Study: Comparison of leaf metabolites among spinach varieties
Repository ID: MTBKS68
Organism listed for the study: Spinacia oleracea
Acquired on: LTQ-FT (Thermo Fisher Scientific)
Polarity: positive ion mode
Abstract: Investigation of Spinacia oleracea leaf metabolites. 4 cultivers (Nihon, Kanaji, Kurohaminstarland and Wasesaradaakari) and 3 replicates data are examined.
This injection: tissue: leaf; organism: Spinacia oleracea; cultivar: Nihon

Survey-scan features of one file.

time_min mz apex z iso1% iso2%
21.54 492.244 5.1e4 - - -
21.57 540.946 2.9e4 - - -
21.57 609.300 1.2e4 - - -
21.57 810.935 7.4e3 - - -
21.61 266.232 4.9e4 - - -
21.61 969.654 2.1e4 - - -
21.61 376.042 2.0e4 - - -
21.61 249.206 2.0e4 - - -
21.61 810.880 1.3e4 - - -
21.64 637.212 3.4e4 - - -
21.67 672.249 2.9e4 - - -
21.72 394.315 1.9e4 - - -
21.72 224.186 1.9e4 - - -
21.72 381.035 1.9e4 - - -
21.72 198.185 1.3e4 - - -
21.72 188.019 1.1e4 - - -
21.75 481.327 1.8e4 - - -
21.81 966.288 5.2e4 - - -
21.81 474.633 3.1e4 - - -
21.81 950.289 3.0e4 - - -
21.81 771.271 2.7e4 - - -
21.81 474.617 2.4e4 - - -
21.81 474.622 1.6e4 - - -
21.85 540.947 2.9e4 - - -
21.88 649.234 3.3e4 - - -
21.88 810.434 8.2e3 - - -
21.93 142.097 3.1e4 - - -
21.93 198.185 1.2e4 - - -
22.00 509.112 1.9e4 - - -
22.04 377.041 5.1e4 1 13 -
22.04 489.637 4.8e4 2 45 -
22.04 142.097 3.6e4 - - -
22.04 489.628 3.2e4 - - -
22.04 451.163 2.0e4 - - -
22.04 1141.268 1.9e4 - - -
22.04 376.031 1.5e4 - - -
22.04 391.284 1.2e4 - - -
22.08 491.300 2.5e4 1 50 -
22.08 509.310 1.3e4 - - -
22.08 382.029 9.3e3 - - -
